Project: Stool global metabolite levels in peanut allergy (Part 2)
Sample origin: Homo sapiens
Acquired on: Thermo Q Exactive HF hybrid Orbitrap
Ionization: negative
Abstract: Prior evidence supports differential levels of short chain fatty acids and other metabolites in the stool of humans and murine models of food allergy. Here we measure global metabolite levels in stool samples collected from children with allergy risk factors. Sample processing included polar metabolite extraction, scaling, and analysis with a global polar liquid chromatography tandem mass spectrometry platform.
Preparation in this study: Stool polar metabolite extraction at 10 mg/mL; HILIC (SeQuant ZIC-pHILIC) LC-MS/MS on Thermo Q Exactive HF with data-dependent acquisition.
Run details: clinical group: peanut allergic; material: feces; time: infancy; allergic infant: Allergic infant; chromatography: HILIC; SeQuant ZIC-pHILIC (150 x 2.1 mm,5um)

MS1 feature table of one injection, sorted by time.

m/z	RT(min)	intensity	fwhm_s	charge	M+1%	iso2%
244.155	3.17	6.3e4	10	-	-	-
386.173	3.17	5.9e4	12	-	-	-
203.589	3.17	5.8e4	8	-	-	-
367.941	3.17	5.7e4	13	-	-	-
445.295	3.17	5.6e4	11	-	-	-
233.037	3.17	5.1e4	9	-	-	-
193.088	3.17	4.7e4	14	-	-	-
376.188	3.17	4.3e4	9	-	-	-
467.211	3.20	2.6e5	24	-	-	-
268.026	3.20	1.8e5	11	-	-	-
283.166	3.20	1.2e5	13	-	-	-
285.182	3.20	9.0e4	8	-	-	-
185.111	3.20	8.7e4	13	-	-	-
223.181	3.20	7.3e4	11	-	-	-
267.160	3.20	5.7e4	21	-	-	-
155.107	3.20	5.6e4	9	-	-	-
523.364	3.20	5.5e4	14	-	-	-
495.333	3.20	5.0e4	15	-	-	-
529.248	3.20	4.8e4	21	-	-	-
387.254	3.23	2.9e5	18	1	32	-
431.211	3.23	2.9e5	18	1	27	-
555.353	3.23	1.0e5	14	-	-	-
164.004	3.23	9.9e4	15	-	-	-
164.004	3.23	9.3e4	11	-	-	-
587.288	3.23	9.3e4	39	-	-	-
212.142	3.23	4.6e4	18	-	-	-
252.573	3.26	2.6e5	12	-	-	-
366.174	3.26	2.1e5	18	1	30	-
447.312	3.26	1.2e5	20	-	-	-
375.185	3.26	1.2e5	18	-	-	-
391.249	3.26	8.4e4	9	-	-	-
204.064	3.26	8.4e4	13	-	-	-
227.092	3.26	7.8e4	16	-	-	-
200.096	3.26	7.4e4	24	-	-	-
200.060	3.26	7.0e4	15	-	-	-
225.149	3.26	6.9e4	18	-	-	-
208.098	3.29	2.8e5	15	-	-	-
211.145	3.29	2.6e5	13	-	-	-
266.086	3.29	2.5e5	12	-	-	-
360.143	3.29	1.9e5	12	-	-	-
